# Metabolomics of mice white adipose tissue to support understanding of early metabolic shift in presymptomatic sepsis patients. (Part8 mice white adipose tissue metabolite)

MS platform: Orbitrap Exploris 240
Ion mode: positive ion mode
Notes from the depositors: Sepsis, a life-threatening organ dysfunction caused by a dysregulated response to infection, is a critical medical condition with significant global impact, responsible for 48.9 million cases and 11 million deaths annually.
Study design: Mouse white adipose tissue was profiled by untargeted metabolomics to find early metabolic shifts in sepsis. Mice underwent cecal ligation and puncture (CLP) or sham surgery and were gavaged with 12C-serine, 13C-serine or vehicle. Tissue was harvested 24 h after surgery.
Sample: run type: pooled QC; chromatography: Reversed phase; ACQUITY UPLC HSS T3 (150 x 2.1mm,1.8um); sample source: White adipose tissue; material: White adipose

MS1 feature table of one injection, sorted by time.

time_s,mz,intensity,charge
430,215.093,9.6e4,-
430,119.085,9.2e4,-
430,158.096,8.7e4,-
430,120.102,8.3e4,-
430,287.149,8.0e4,-
430,432.280,7.4e4,-
430,321.131,7.1e5,-
430,577.367,6.2e5,2
430,223.130,4.8e5,-
430,107.085,4.6e5,-
430,358.270,3.2e5,-
430,819.063,2.4e5,-
430,149.023,2.2e5,-
430,135.080,1.3e5,-
430,187.133,1.3e5,-
430,344.228,1.0e5,-
430,141.102,1.0e5,-
430,333.300,9.7e4,-
430,83.085,8.1e4,-
431,599.380,5.6e5,2
431,647.848,2.5e5,-
431,163.075,2.3e5,-
431,81.070,1.9e5,-
431,322.915,1.4e5,-
431,304.175,1.4e5,-
431,191.104,1.3e5,-
431,130.086,9.4e4,-
431,253.142,7.9e4,-
432,392.255,4.7e5,1
432,542.811,4.3e5,2
432,196.170,1.2e5,-
432,102.091,8.7e4,-
432,257.137,8.3e4,-
432,127.075,8.1e4,-
432,842.971,4.5e5,2
432,621.394,4.3e5,2
432,842.722,2.3e5,2
432,414.236,1.3e5,-
432,99.080,1.0e5,-
433,273.167,5.2e5,-
433,756.629,4.3e5,-
433,756.429,3.8e5,-
433,643.407,3.3e5,-
433,117.091,3.2e5,-
433,434.275,2.7e5,-
433,757.030,2.1e5,-
433,207.099,1.7e5,-
433,175.133,1.5e5,-
433,215.128,1.4e5,-
433,121.101,1.1e5,-
433,180.102,1.0e5,-
433,803.562,8.8e4,-
433,236.071,7.3e4,-
434,756.829,3.5e5,-
434,233.115,3.3e5,-
434,315.168,3.2e5,-
434,207.159,2.8e5,-
434,145.101,2.2e5,-
434,665.420,1.9e5,-
434,756.226,1.6e5,-
434,728.036,1.5e5,-
434,139.112,1.3e5,-
434,382.837,1.1e5,-
434,133.086,9.7e4,-
434,297.204,7.5e4,-
434,131.961,7.5e4,-
434,101.060,3.2e5,-
434,235.154,1.7e5,-
434,825.461,1.6e5,-
434,131.107,1.4e5,-
434,825.210,1.4e5,-
434,197.117,1.2e5,-
434,163.112,8.4e4,-
434,283.175,7.8e4,-
435,199.094,9.1e5,-
435,127.015,5.2e5,-
435,121.050,4.4e5,-
435,98.984,3.2e5,-
435,287.222,7.7e4,-
436,181.122,1.4e5,-
436,295.211,1.1e5,-
436,205.988,9.0e4,-
436,284.295,7.7e4,-
436,613.429,8.2e5,-
436,179.107,8.0e5,-
436,189.037,5.4e5,-
436,167.055,2.9e5,-
436,193.122,2.0e5,-
436,127.112,9.7e4,-
437,88.022,8.6e5,-
437,151.112,7.5e5,-
437,133.101,4.9e5,-
437,223.130,4.0e5,-
437,93.070,3.6e5,-
437,792.816,3.4e5,-
437,793.185,2.6e5,-
438,203.128,7.8e5,-
438,227.022,7.6e5,-
438,189.112,7.3e5,-
438,171.102,6.2e5,-
438,226.042,5.4e5,-
438,239.059,4.2e5,-
438,753.528,4.2e5,-
438,652.373,4.0e5,-
438,123.117,4.0e5,-
438,202.144,3.9e5,-
438,227.040,3.5e5,-
438,793.081,3.4e5,-
438,725.715,3.3e5,-
438,125.096,2.5e5,-
438,836.921,2.2e5,-
439,671.389,7.8e5,-
439,671.641,5.9e5,-
439,671.139,4.3e5,-
440,185.114,6.5e5,-
440,195.099,5.9e5,-
440,83.085,5.2e5,-
440,173.117,5.1e5,-
440,771.498,3.7e5,-
440,732.748,4.2e5,-
441,792.870,3.2e5,-
441,213.149,2.8e5,-
443,177.127,8.0e5,-
444,165.127,5.2e5,-
444,85.065,3.4e5,-
444,199.180,3.0e5,-
444,107.085,2.0e5,-
444,201.148,5.9e5,-
444,227.022,5.4e5,-
444,776.363,3.8e5,-
444,164.984,2.2e5,-
445,746.680,4.7e5,-
446,767.064,8.8e5,-
446,683.138,7.5e5,-
446,796.412,6.9e5,-
446,796.486,6.5e5,-
446,739.597,6.0e5,-
446,682.887,5.7e5,2
446,767.101,5.6e5,-
446,846.320,3.2e5,-
446,853.099,3.0e5,-
446,158.027,1.9e5,-
447,828.188,5.3e5,-
447,767.173,4.9e5,-
447,828.469,4.2e5,-
447,828.106,3.8e5,-
447,798.078,2.8e5,-
448,651.953,8.3e5,-
448,652.154,7.8e5,-
448,814.691,7.5e5,-
448,842.252,4.7e5,-
450,963.544,4.8e5,-
450,255.157,4.4e5,-
450,155.143,4.0e5,-
450,167.107,5.3e5,-
450,963.292,4.7e5,-
450,937.842,4.6e5,-
452,293.196,4.4e5,-
452,100.076,2.1e5,-
453,88.021,3.8e5,-
454,249.112,4.2e5,-
454,227.022,2.7e5,-
455,197.152,6.8e5,-
455,109.065,5.7e5,-
455,151.112,4.0e5,-
455,179.107,1.7e5,-
456,236.162,8.4e5,-
456,268.188,7.8e5,-
456,239.059,3.1e5,-
456,179.143,2.9e5,-
456,728.442,4.1e5,-
456,215.164,2.5e5,-
457,247.130,8.7e5,-
458,99.044,6.6e5,-
458,238.179,5.0e5,-
458,225.110,4.1e5,-
458,217.143,4.0e5,-
458,107.085,1.9e5,-
458,483.304,8.7e5,-
458,461.291,7.5e5,-
459,527.330,8.6e5,-
459,505.317,8.5e5,2
459,549.343,7.3e5,-
459,169.122,3.6e5,-
459,90.977,3.4e5,-
459,123.080,2.7e5,-
459,381.298,2.1e5,-
459,167.091,1.9e5,-
460,571.356,5.3e5,-
460,450.825,1.7e5,-
460,194.116,1.5e5,-
460,130.963,1.5e5,-
460,186.149,7.3e5,-
460,241.141,7.1e5,-
460,187.133,4.4e5,-
460,245.115,4.4e5,-
460,201.149,3.7e5,-
460,137.096,3.4e5,-
460,209.115,3.2e5,-
460,382.837,2.7e5,-
460,311.183,2.2e5,-
460,173.117,2.2e5,-
460,130.159,2.2e5,-
460,118.979,1.6e5,-
460,226.141,1.4e5,-
461,315.134,7.2e5,-
461,144.138,6.4e5,-
461,337.116,5.9e5,-
461,256.191,2.6e5,-
461,84.960,1.9e5,-
462,367.269,8.6e5,-
462,239.128,3.6e5,-
462,261.110,3.5e5,-
462,153.127,2.9e5,-
462,682.290,2.5e5,-
462,271.190,2.3e5,-
462,123.117,2.3e5,-
462,436.254,2.5e5,-
462,88.968,1.9e5,-
463,314.850,3.3e5,-
463,177.127,2.3e5,-
463,211.133,2.2e5,-
464,257.115,7.8e5,-
464,273.110,5.2e5,-
464,267.195,4.5e5,-
464,200.165,4.4e5,-
464,198.185,4.1e5,-
464,281.173,3.1e5,-
464,300.061,6.8e5,-
464,297.046,6.1e5,-
464,313.077,5.3e5,-
464,281.051,5.2e5,-
465,192.138,4.7e5,-
465,199.180,4.6e5,-
466,227.212,8.6e5,-
466,287.149,7.7e5,-
466,95.085,7.5e5,-
466,129.091,3.3e5,-
466,133.101,3.1e5,-
466,203.086,5.0e5,-
466,97.101,4.7e5,-
466,762.978,3.5e5,-
467,177.091,2.7e5,-
468,241.178,5.5e5,-
468,255.158,5.1e5,-
468,279.093,4.0e5,-
468,127.112,3.9e5,-
468,221.154,2.3e5,-
468,195.138,4.9e5,-
468,617.356,3.9e5,-
468,217.143,3.2e5,-
468,121.101,1.8e5,-
469,346.222,7.4e5,-
469,175.112,6.2e5,-
469,259.130,5.4e5,-
469,123.117,2.2e5,-
469,269.174,2.0e5,-
469,118.979,1.8e5,-
470,289.141,8.3e5,-
470,191.164,5.7e5,-
470,239.059,5.3e5,-
470,450.825,1.8e5,-
470,264.055,9.1e5,-
470,207.032,7.1e5,-
470,265.053,6.5e5,-
470,240.196,5.6e5,-
470,215.164,4.3e5,-
470,279.030,4.0e5,-
470,183.138,3.6e5,-
470,141.102,2.1e5,-
470,229.143,1.9e5,-
471,170.154,8.3e5,-
471,237.157,6.8e5,-
471,241.141,3.8e5,-
471,201.148,3.7e5,-
471,100.076,2.8e5,-
471,245.100,2.2e5,-
472,308.170,6.0e5,-
472,81.070,5.2e5,-
472,237.147,4.3e5,-
472,137.132,3.5e5,-
472,442.338,2.2e5,-
472,169.122,1.6e5,-
472,317.243,6.4e5,-
472,102.091,3.4e5,-
472,247.132,3.0e5,-
472,281.174,2.3e5,-
472,185.154,2.2e5,-
472,99.044,1.9e5,-
472,153.127,1.8e5,-
472,212.165,1.4e5,-
473,348.990,6.2e5,-
473,268.238,2.7e5,-
473,211.144,1.8e5,-
473,98.984,5.2e5,-
473,350.987,5.1e5,-
473,254.994,5.0e5,-
473,176.989,4.2e5,-
474,392.228,4.7e5,-
474,244.206,4.3e5,-
474,242.284,2.1e5,-
474,207.174,1.9e5,-
474,226.951,1.6e5,-
474,227.128,1.5e5,-
474,141.091,1.5e5,-
475,304.894,4.1e5,-
475,415.212,2.3e5,-
475,223.117,1.8e5,-
475,85.065,1.5e5,-
475,308.185,5.2e5,-
475,197.154,3.2e5,-
475,179.143,1.6e5,-
476,202.180,7.3e5,-
476,266.139,6.7e5,-
476,210.185,2.8e5,-
476,130.159,2.6e5,-
476,165.127,9.7e4,-
477,242.211,5.3e5,-
477,369.384,3.3e5,-
477,264.194,2.4e5,-
477,181.159,1.4e5,-
477,163.148,1.4e5,-
477,286.201,1.4e5,-
477,241.180,1.1e5,-
477,620.291,8.0e5,-
477,87.077,2.1e5,-
477,283.190,2.0e5,-
477,131.961,1.4e5,-
478,396.274,3.8e5,-
478,163.075,1.6e5,-
479,97.101,5.2e5,-
479,135.080,5.1e5,-
479,179.107,3.9e5,-
479,187.148,3.6e5,-
479,277.179,3.6e5,-
479,340.348,2.9e5,-
479,263.164,2.6e5,-
479,311.185,2.1e5,-
479,317.172,1.5e5,-
479,221.117,1.5e5,-
479,203.107,1.3e5,-
479,177.127,7.5e5,-
479,309.204,5.0e5,-
479,427.317,4.1e5,-
479,313.077,3.7e5,-
479,205.159,3.4e5,-
479,344.228,1.4e5,-
479,125.096,1.1e5,-
480,240.196,2.3e5,-
480,213.185,2.1e5,-
480,382.296,1.8e5,-
480,179.064,1.5e5,-
480,255.195,1.3e5,-
481,285.206,3.8e5,-
481,228.269,7.7e5,-
481,361.327,6.4e5,-
481,339.214,3.1e5,-
481,213.148,3.0e5,-
481,307.188,2.9e5,-
481,267.195,2.8e5,-
481,139.112,1.5e5,-
481,281.211,1.4e5,-
481,521.657,1.2e5,-
481,99.080,1.2e5,-
482,299.062,7.8e5,-
482,295.190,5.5e5,-
482,318.281,3.9e5,-
482,446.238,3.2e5,-
482,355.246,2.9e5,-
482,333.264,2.9e5,-
482,297.242,2.4e5,-
482,297.046,2.4e5,-
482,539.229,2.1e5,-
482,279.232,2.0e5,-
482,281.051,1.6e5,-
482,324.274,1.6e5,-
482,281.247,1.4e5,-
482,215.093,1.2e5,-
482,168.919,1.1e5,-
483,198.185,9.2e5,-
483,300.061,1.9e5,-
483,287.233,1.6e5,-
483,278.888,1.6e5,-
483,102.128,1.4e5,-
483,203.081,1.1e5,-
483,269.211,2.3e5,-
483,196.170,1.8e5,-
484,227.201,7.7e5,-
484,376.298,5.1e5,-
484,384.274,4.2e5,-
484,210.185,2.9e5,-
484,259.154,1.0e5,-
484,221.153,8.9e4,-
485,119.086,8.9e5,-
485,460.270,4.4e5,-
485,281.138,3.8e5,-
485,173.154,3.8e5,-
485,184.170,3.6e5,-
485,319.175,3.3e5,-
485,217.106,1.7e5,-
